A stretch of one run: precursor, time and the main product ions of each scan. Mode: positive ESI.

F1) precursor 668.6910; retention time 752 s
peak	m/z (Th)	Int.
1	196.0596	182
2	200.1057	95
3	210.1209	999
4	211.1741	108
5	214.0464	75
6	228.1111	252
7	229.1112	23
8	314.1339	37
9	328.0782	65
10	337.1124	72
11	338.0851	27
12	339.1572	21
13	382.9280	21
14	428.1811	21
15	441.2061	129
16	442.2334	50
17	455.2796	48
18	455.9993	23
19	458.4367	25
20	459.1954	32
21	541.2855	279
22	542.2170	84
23	542.4244	41
24	555.3119	95
25	556.2881	62
26	640.1318	38
27	640.3848	61
28	641.1795	28

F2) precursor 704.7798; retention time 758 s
peak	m/z (Th)	Int.
1	210.1087	23
2	232.0928	146
3	250.1303	34
4	350.1241	821
5	351.1404	170
6	352.1890	30
7	364.2116	20
8	368.1806	121
9	477.2594	253
10	478.2098	50
11	495.2617	38
12	577.2747	999
13	578.2845	238
14	579.3063	53
15	591.3472	32

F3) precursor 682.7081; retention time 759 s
peak	m/z (Th)	Int.
1	200.0641	61
2	210.0995	999
3	211.1235	121
4	228.1374	403
5	328.1092	29
6	428.2427	37
7	455.2836	145
8	456.2299	27
9	473.1055	29
10	555.2631	342
11	556.2458	82
12	654.3502	73

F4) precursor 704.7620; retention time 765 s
peak	m/z (Th)	Int.
1	210.1105	22
2	232.1050	161
3	233.1043	34
4	250.0707	25
5	350.1822	814
6	351.1782	169
7	364.1912	36
8	368.2219	121
9	477.2486	245
10	478.2701	63
11	495.3211	22
12	577.2821	999
13	578.2704	241
14	579.2640	34
15	591.2950	35

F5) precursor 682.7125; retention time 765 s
peak	m/z (Th)	Int.
1	200.0958	55
2	210.1364	999
3	211.1384	82
4	224.1891	22
5	228.1178	390
6	229.0609	39
7	328.1407	52
8	455.2665	224
9	456.2371	26
10	555.2595	307
11	556.2961	105
12	654.3476	35

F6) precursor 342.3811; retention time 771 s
peak	m/z (Th)	Int.
1	296.3008	133
2	297.3284	26
3	324.3547	999
4	325.3478	283

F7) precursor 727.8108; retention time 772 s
peak	m/z (Th)	Int.
1	210.1419	200
2	211.1338	30
3	228.0806	83
4	455.2462	54
5	473.2294	26
6	555.3164	80
7	682.3411	999
8	683.2949	286
9	684.3790	36

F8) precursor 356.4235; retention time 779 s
peak	m/z (Th)	Int.
1	296.3091	552
2	297.3277	112
3	338.3093	999
4	339.3378	260

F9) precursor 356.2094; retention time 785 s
peak	m/z (Th)	Int.
1	296.3015	999
2	297.3041	242
3	338.3205	615
4	339.3576	115

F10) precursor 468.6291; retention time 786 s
peak	m/z (Th)	Int.
1	154.1895	37
2	171.9536	24
3	200.1234	22
4	296.3304	347
5	297.3290	100
6	324.3426	23
7	368.3792	20
8	380.4349	23
9	432.4380	25
10	449.4969	30
11	450.4085	999
12	451.4299	310
13	452.4011	71

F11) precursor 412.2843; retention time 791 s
peak	m/z (Th)	Int.
1	191.0835	43
2	296.3513	30
3	380.3403	30
4	393.3533	156
5	394.3811	999
6	395.3270	279

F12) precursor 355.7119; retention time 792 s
peak	m/z (Th)	Int.
1	282.3150	26
2	296.3058	999
3	297.3260	240
4	338.3115	202

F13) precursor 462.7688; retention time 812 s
peak	m/z (Th)	Int.
1	148.0487	249
2	149.0092	22
3	166.0276	999
4	167.0860	103
5	296.3152	189
6	326.2916	24
7	340.2971	90
8	444.3413	40
9	446.5112	39

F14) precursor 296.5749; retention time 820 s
peak	m/z (Th)	Int.
1	125.0615	876
2	127.0926	120
3	177.1148	222
4	182.9908	426
5	240.2302	999
6	277.2097	321
7	279.1788	95

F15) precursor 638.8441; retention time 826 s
peak	m/z (Th)	Int.
1	195.2245	66
2	196.1416	79
3	203.1397	75
4	207.1065	86
5	220.1195	72
6	223.1322	136
7	233.0831	67
8	237.1446	106
9	267.0753	105
10	279.1781	108
11	296.2451	209
12	297.2844	133
13	307.1569	114
14	325.2162	126
15	326.3025	68
16	348.2811	75
17	366.3332	282
18	378.4004	114
19	390.3407	84
20	527.2828	71
21	555.2077	111
22	602.5253	163
23	603.5037	129
24	620.5223	999
25	621.2977	426
26	621.4481	82
27	622.2537	161
28	622.5433	190

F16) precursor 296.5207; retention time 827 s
peak	m/z (Th)	Int.
1	109.0498	105
2	111.1499	999
3	112.1157	36
4	125.0909	173
5	137.1780	74
6	138.8972	90
7	151.1451	226
8	151.9282	213
9	167.0003	116
10	178.1143	29
11	211.8966	58
12	231.1162	100
13	240.0527	28
14	240.2649	156
15	240.9017	120
16	241.1198	106
17	268.3344	255
18	277.1705	133

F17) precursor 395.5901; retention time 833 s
peak	m/z (Th)	Int.
1	197.1320	50
2	199.1118	58
3	209.1386	57
4	213.1544	52
5	237.1583	56
6	241.1048	48
7	251.1443	271
8	252.1079	69
9	253.1466	91
10	269.2125	338
11	270.1989	85
12	271.2135	124
13	272.2436	49
14	293.1866	368
15	294.1371	62
16	295.2639	49
17	297.2394	54
18	307.2405	192
19	311.2253	922
20	312.2104	198
21	322.2901	265
22	323.3356	63
23	325.2378	198
24	335.2344	124
25	337.2554	82
26	376.3649	817
27	377.2943	999
28	378.3085	435

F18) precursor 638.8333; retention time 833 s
peak	m/z (Th)	Int.
1	183.0648	83
2	196.1352	126
3	203.0485	100
4	207.0773	102
5	208.1556	112
6	209.1142	132
7	223.1387	160
8	235.1191	91
9	250.1323	98
10	289.2408	119
11	296.3281	362
12	307.1633	185
13	308.1115	128
14	324.1672	82
15	325.2314	161
16	326.2453	111
17	366.4033	264
18	378.3861	151
19	392.4232	85
20	420.4524	95
21	553.2518	123
22	555.2175	227
23	602.5453	145
24	603.5387	101
25	619.3462	103
26	620.4739	999
27	621.5048	363
28	622.4869	343

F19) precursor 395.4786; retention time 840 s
peak	m/z (Th)	Int.
1	185.1011	40
2	201.0427	34
3	227.0774	34
4	241.1394	47
5	251.1593	91
6	253.1179	72
7	269.1599	193
8	271.1409	104
9	283.2629	53
10	293.2003	215
11	294.2563	211
12	295.2166	50
13	296.3517	235
14	297.1855	38
15	307.1719	72
16	310.3544	36
17	311.2042	563
18	312.1583	75
19	322.3320	999
20	323.3432	262
21	324.3321	99
22	325.2921	106
23	335.3026	44
24	336.3137	81
25	368.3764	93
26	376.3005	382
27	377.2820	754
28	378.3204	442

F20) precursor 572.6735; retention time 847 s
peak	m/z (Th)	Int.
1	223.0916	20
2	241.1373	24
3	259.1869	20
4	294.2847	31
5	296.3071	207
6	297.3302	76
7	312.3457	26
8	324.2626	107
9	325.3912	20
10	338.3879	75
11	339.2931	37
12	380.3541	832
13	381.2770	239
14	406.4200	288
15	407.4104	122
16	530.3810	25
17	537.3861	23
18	553.4366	21
19	554.4387	999
20	555.4581	329
21	556.4708	67

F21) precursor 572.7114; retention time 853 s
peak	m/z (Th)	Int.
1	223.0935	40
2	232.1620	22
3	241.1086	26
4	296.3411	234
5	297.3251	32
6	314.3022	35
7	324.2960	129
8	325.3743	47
9	380.3354	118
10	381.3262	32
11	406.4868	282
12	407.4372	81
13	408.4143	30
14	553.3715	43
15	554.4711	999
16	555.4768	471
17	556.4382	103

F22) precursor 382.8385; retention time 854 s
peak	m/z (Th)	Int.
1	296.3188	999
2	297.3091	202
3	310.3204	287
4	311.3285	50
5	324.3518	115
6	325.3101	29
7	364.3084	65
8	365.3436	24
9	366.2937	33

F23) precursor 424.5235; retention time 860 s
peak	m/z (Th)	Int.
1	128.1082	22
2	296.3192	98
3	338.3327	29
4	350.3557	134
5	351.3228	61
6	360.3394	28
7	364.3977	26
8	378.3450	43
9	388.3165	35
10	396.4425	53
11	397.4052	23
12	404.4343	59
13	406.3469	999
14	407.3485	260
15	408.3685	44

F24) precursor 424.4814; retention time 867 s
peak	m/z (Th)	Int.
1	296.3105	143
2	297.3483	39
3	340.4024	46
4	350.3382	21
5	351.3498	137
6	352.3984	49
7	364.3427	42
8	382.4130	33
9	394.3587	31
10	404.4350	104
11	405.4078	49
12	406.3784	999
13	407.3800	250
14	408.4219	51

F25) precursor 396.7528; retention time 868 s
peak	m/z (Th)	Int.
1	296.3099	999
2	297.2857	204
3	324.3211	402
4	325.3181	112
5	378.3575	36
6	380.3988	62

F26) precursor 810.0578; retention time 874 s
peak	m/z (Th)	Int.
1	425.1787	100
2	425.3846	30
3	426.2138	38
4	443.1861	308
5	444.2843	175
6	451.0350	38
7	452.2647	47
8	499.2717	999
9	500.2213	247
10	696.4594	29
11	761.4227	672
12	762.4135	314
13	763.4868	45
14	774.1214	25
15	792.3342	23

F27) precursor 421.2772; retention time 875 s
peak	m/z (Th)	Int.
1	124.0780	63
2	296.3048	32
3	324.3188	61
4	338.2974	21
5	394.4119	93
6	402.3647	999
7	403.3508	266
8	404.3489	243

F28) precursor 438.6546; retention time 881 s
peak	m/z (Th)	Int.
1	140.1264	91
2	141.9890	60
3	159.9928	129
4	296.3377	999
5	297.3105	203
6	298.3551	50
7	310.2971	73
8	314.2286	50
9	322.2648	86
10	324.2510	59
11	338.3264	301
12	340.3730	63
13	350.3045	55
14	366.2867	75
15	368.3558	359
16	374.2520	104
17	391.2718	69
18	392.3308	640
19	393.2952	170
20	394.3358	147
21	395.2717	53
22	396.3289	146
23	410.4032	118
24	411.4132	86
25	419.3065	76
26	420.3769	429
27	421.3784	209
28	422.3861	206

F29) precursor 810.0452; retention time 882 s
peak	m/z (Th)	Int.
1	383.2406	55
2	409.1818	54
3	425.2413	217
4	426.1841	86
5	443.2000	443
6	444.2589	125
7	451.2409	146
8	458.9701	60
9	499.2434	999
10	500.2376	154
11	501.3039	58
12	538.1782	81
13	597.5219	53
14	641.2720	53
15	669.2092	63
16	688.3206	55
17	761.5223	718
18	762.5007	249
19	763.1480	82
20	763.4351	88
21	765.1722	130
22	773.1824	524
23	774.2198	229
24	790.7130	55
25	791.0587	53
26	792.2097	61
27	793.4594	58
28	807.5087	91

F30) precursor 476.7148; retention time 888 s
peak	m/z (Th)	Int.
1	137.1360	23
2	149.9967	26
3	151.1943	29
4	165.0629	298
5	166.1134	38
6	174.1091	37
7	175.1257	26
8	180.0860	270
9	181.1429	34
10	189.0446	171
11	192.0938	29
12	203.0246	36
13	206.0883	65
14	217.1458	44
15	282.3528	117
16	283.3297	42
17	294.3083	244
18	295.1747	25
19	296.3008	307
20	297.3480	78
21	387.3705	22
22	426.4976	54
23	441.3751	884
24	442.3482	293
25	443.2602	62
26	458.4188	999
27	459.3702	243
28	460.4086	28

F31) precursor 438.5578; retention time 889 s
peak	m/z (Th)	Int.
1	125.0124	36
2	160.0195	73
3	186.0582	31
4	296.3310	798
5	297.2979	95
6	310.2498	47
7	322.2691	37
8	324.3142	52
9	336.3557	34
10	338.3285	999
11	339.2497	56
12	340.3330	37
13	366.3373	219
14	367.3078	65
15	368.2753	82
16	380.3648	95
17	392.3645	336
18	393.3308	139
19	396.3270	180
20	397.3404	63
21	402.4372	30
22	406.4422	97
23	407.1185	34
24	410.4155	194
25	418.3850	40
26	419.2821	97
27	420.3376	569
28	421.3432	240

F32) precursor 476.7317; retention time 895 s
peak	m/z (Th)	Int.
1	149.1724	33
2	165.0556	290
3	166.0461	39
4	174.0960	57
5	179.0294	30
6	180.0769	356
7	181.1221	53
8	189.0528	203
9	190.1166	38
10	203.0511	32
11	206.0570	53
12	217.0377	35
13	282.3263	93
14	283.3137	35
15	294.3160	207
16	295.3006	52
17	296.3405	238
18	297.3650	58
19	306.2338	42
20	324.2654	41
21	426.3574	130
22	441.3747	999
23	442.3781	366
24	443.3501	53
25	457.4147	41
26	458.3700	880
27	459.3975	263
28	460.4231	40

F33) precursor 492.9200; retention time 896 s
peak	m/z (Th)	Int.
1	196.1027	62
2	296.3258	922
3	297.2870	193
4	324.3651	327
5	350.4212	369
6	366.3767	262
7	368.3210	104
8	380.3914	251
9	381.2105	73
10	402.3497	65
11	408.3955	68
12	414.3994	62
13	416.4434	96
14	419.3584	64
15	420.4247	323
16	421.3662	64
17	422.4371	999
18	432.3532	111
19	447.3240	115
20	448.4423	141
21	449.3697	70
22	460.3255	661
23	461.3752	231
24	462.3466	109
25	473.4208	134
26	474.3738	563
27	475.3923	325
28	476.3495	508

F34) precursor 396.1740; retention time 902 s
peak	m/z (Th)	Int.
1	296.2869	652
2	297.3176	102
3	324.3136	999
4	325.3507	212
5	352.3750	26

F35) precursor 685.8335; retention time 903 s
peak	m/z (Th)	Int.
1	196.0406	262
2	214.1457	89
3	296.3031	101
4	361.2098	82
5	369.9364	250
6	374.1155	79
7	375.1094	186
8	394.3969	103
9	395.3974	80
10	399.2410	93
11	411.3969	107
12	423.3969	93
13	470.0565	140
14	481.2720	103
15	513.3168	136
16	527.3655	97
17	557.2092	85
18	599.2148	396
19	640.3805	999
20	641.0299	85
21	641.2145	175
22	646.7906	89
23	650.3655	82
24	664.2604	206
25	666.7181	205
26	668.3727	463
27	668.5027	120
28	670.4839	170

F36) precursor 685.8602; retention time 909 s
peak	m/z (Th)	Int.
1	214.0819	77
2	290.2718	91
3	311.3347	90
4	315.1469	96
5	319.0222	87
6	332.8029	71
7	366.1617	75
8	389.0428	100
9	405.2445	106
10	445.9285	118
11	447.2406	73
12	501.3360	70
13	515.2524	122
14	526.1781	89
15	527.1521	81
16	581.2094	66
17	595.3346	125
18	599.2645	198
19	600.2266	168
20	601.2931	87
21	638.2881	89
22	639.8320	80
23	640.3157	999
24	641.3311	207
25	642.6422	90
26	666.5790	203
27	667.9952	95
28	668.3281	681

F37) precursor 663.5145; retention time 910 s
peak	m/z (Th)	Int.
1	218.0938	49
2	336.1340	480
3	337.1191	69
4	354.1059	28
5	405.2263	36
6	449.2404	198
7	450.2313	36
8	454.4875	24
9	467.2344	23
10	477.2195	33
11	481.2554	22
12	489.3473	62
13	490.3539	48
14	495.2430	305
15	496.3022	126
16	497.1451	38
17	533.3259	27
18	549.2804	599
19	550.2596	169
20	551.2988	996
21	552.2495	365
22	606.8367	25
23	607.3074	999
24	608.3226	349
25	626.3674	21
26	645.3947	38
27	646.3159	26

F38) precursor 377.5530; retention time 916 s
peak	m/z (Th)	Int.
1	155.0346	40
2	157.1079	49
3	183.0922	98
4	185.1525	65
5	195.0811	52
6	197.1275	41
7	199.1620	39
8	209.1421	47
9	211.1505	57
10	213.2064	79
11	223.1463	41
12	225.1119	47
13	227.1600	82
14	237.1370	54
15	251.1707	386
16	252.1598	99
17	253.1458	219
18	254.1671	67
19	265.1842	36
20	269.2130	61
21	279.2102	57
22	283.2487	157
23	293.2023	999
24	294.1992	210
25	297.2031	140
26	307.1988	216
27	311.2396	54
28	335.1966	65

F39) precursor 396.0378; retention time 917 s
peak	m/z (Th)	Int.
1	134.0877	865
2	135.0863	81
3	174.1743	25
4	199.0727	30
5	211.0640	26
6	212.1817	36
7	239.1234	25
8	252.0980	70
9	267.1498	83
10	268.1233	252
11	269.1567	439
12	270.1876	150
13	282.1991	108
14	284.1273	31
15	296.3081	339
16	297.3425	45
17	308.3055	48
18	310.2205	43
19	322.2607	294
20	323.2455	592
21	324.3381	999
22	325.3149	207
23	336.2828	73
24	366.3902	44
25	376.3713	149
26	377.2968	41
27	378.2330	31
28	394.3094	85

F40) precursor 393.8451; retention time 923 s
peak	m/z (Th)	Int.
1	134.1168	278
2	171.1183	39
3	183.1073	37
4	199.0866	127
5	211.1058	156
6	213.1066	40
7	223.1574	56
8	227.0780	55
9	241.0547	38
10	251.1303	113
11	252.0710	54
12	265.1861	38
13	267.1306	243
14	268.1418	999
15	269.1599	418
16	270.1231	80
17	283.1554	38
18	291.1805	65
19	296.2542	74
20	309.0858	64
21	310.1982	43
22	322.2322	103
23	323.1813	103
24	324.3352	38
25	335.2683	156
26	350.3163	45
27	375.2055	56
28	376.3866	69

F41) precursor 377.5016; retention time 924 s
peak	m/z (Th)	Int.
1	155.0643	41
2	169.0773	48
3	183.1359	127
4	185.0808	87
5	195.0563	53
6	197.1306	102
7	199.1474	43
8	211.1585	58
9	213.1626	109
10	223.0312	43
11	225.1162	87
12	227.1519	102
13	237.1141	77
14	239.0966	80
15	251.1496	485
16	253.1324	217
17	265.1317	56
18	267.1867	39
19	269.2273	146
20	279.2106	50
21	283.2001	155
22	293.1479	999
23	294.2019	131
24	295.2113	79
25	297.1799	109
26	307.2499	220
27	308.1701	49
28	311.2533	73

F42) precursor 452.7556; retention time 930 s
peak	m/z (Th)	Int.
1	296.3131	144
2	310.3771	273
3	311.3854	89
4	324.2358	36
5	338.3879	36
6	340.2789	74
7	350.3746	82
8	368.3739	97
9	378.4138	37
10	380.3789	999
11	381.3103	270
12	382.3020	57
13	420.4035	68
14	434.4046	338
15	435.4188	112
16	436.4203	124

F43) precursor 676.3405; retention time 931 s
peak	m/z (Th)	Int.
1	218.0829	142
2	232.1402	86
3	236.0882	55
4	336.1511	971
5	337.1198	230
6	338.1486	50
7	350.1698	522
8	351.1901	113
9	354.0435	57
10	368.1740	34
11	419.1854	78
12	449.2621	174
13	450.1996	37
14	463.2466	348
15	464.1922	50
16	481.2755	36
17	505.3314	61
18	541.3862	69
19	549.2324	463
20	550.2930	48
21	551.2472	49
22	563.2487	999
23	564.2501	134
24	565.3098	38
25	641.0822	86
26	656.3802	32
27	657.2693	33
28	658.4838	41

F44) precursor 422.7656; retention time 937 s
peak	m/z (Th)	Int.
1	294.2935	79
2	296.3182	242
3	332.3557	142
4	333.3728	66
5	334.3148	485
6	335.3383	112
7	350.3336	999
8	351.3384	257
9	352.2508	30
10	404.3492	104
11	405.4079	24
12	406.3559	107

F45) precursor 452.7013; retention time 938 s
peak	m/z (Th)	Int.
1	296.3264	128
2	310.3682	370
3	311.3519	113
4	322.3832	23
5	338.3248	64
6	340.3893	99
7	350.3634	88
8	351.3666	41
9	366.4266	23
10	368.3958	159
11	369.3585	38
12	378.4118	27
13	379.3817	26
14	380.3629	999
15	381.3489	297
16	382.3087	73
17	410.3940	43
18	420.3457	26
19	434.3897	377
20	435.3931	161
21	436.4247	135

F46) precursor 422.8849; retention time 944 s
peak	m/z (Th)	Int.
1	126.1150	20
2	294.3283	103
3	295.2854	36
4	296.3290	571
5	324.3063	31
6	332.3430	142
7	333.3900	43
8	334.3533	690
9	335.3258	151
10	350.2974	999
11	351.3923	275
12	352.3113	92
13	364.2863	28
14	380.2371	34
15	392.2838	53
16	393.2254	22
17	394.4523	24
18	404.3407	122
19	405.2849	45
20	406.3810	123

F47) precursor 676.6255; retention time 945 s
peak	m/z (Th)	Int.
1	218.0824	83
2	219.1308	36
3	232.0959	45
4	236.0403	31
5	250.1084	30
6	336.1292	867
7	337.1491	184
8	338.1588	52
9	350.1638	420
10	351.1311	92
11	352.2057	29
12	354.1502	112
13	368.1709	52
14	436.3698	32
15	449.1867	161
16	450.1739	41
17	454.5139	47
18	463.2276	198
19	464.2646	103
20	503.3651	50
21	549.2423	441
22	550.2404	85
23	563.2439	999
24	564.2296	177
25	565.2821	76
26	588.6063	29
27	657.4401	72
28	658.4304	31

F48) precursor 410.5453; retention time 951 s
peak	m/z (Th)	Int.
1	296.3696	65
2	297.3498	55
3	324.3766	22
4	338.3782	401
5	339.3305	99
6	350.3947	565
7	351.4219	194
8	368.3977	999
9	369.3620	279
10	370.3912	24
11	392.4429	35

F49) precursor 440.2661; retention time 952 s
peak	m/z (Th)	Int.
1	350.3801	55
2	366.3641	192
3	367.3390	58
4	368.3264	999
5	369.3144	272

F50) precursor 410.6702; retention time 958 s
peak	m/z (Th)	Int.
1	296.3465	237
2	297.2985	46
3	310.3116	40
4	324.3420	112
5	325.2238	21
6	338.3236	565
7	339.3092	79
8	340.2346	22
9	350.3826	612
10	351.3370	153
11	368.3765	999
12	369.3464	136
13	391.2084	32
14	392.3884	72
15	393.3071	26

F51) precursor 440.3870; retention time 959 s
peak	m/z (Th)	Int.
1	296.3598	92
2	297.3328	27
3	324.3244	61
4	325.3930	24
5	350.3819	39
6	365.4150	88
7	366.3382	364
8	367.3365	138
9	368.3517	999
10	369.3373	278
11	380.3549	32
12	392.2733	22
13	420.3939	55
14	421.3353	36
15	422.3629	77

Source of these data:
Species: Fungi
MS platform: amaZon X
Preparation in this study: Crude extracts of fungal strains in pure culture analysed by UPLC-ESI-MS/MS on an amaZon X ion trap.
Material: crude extract of pure fungal culture
Setting: root endosphere isolate
Method: UPLC-ESI-MS/MS, amaZon X
Study: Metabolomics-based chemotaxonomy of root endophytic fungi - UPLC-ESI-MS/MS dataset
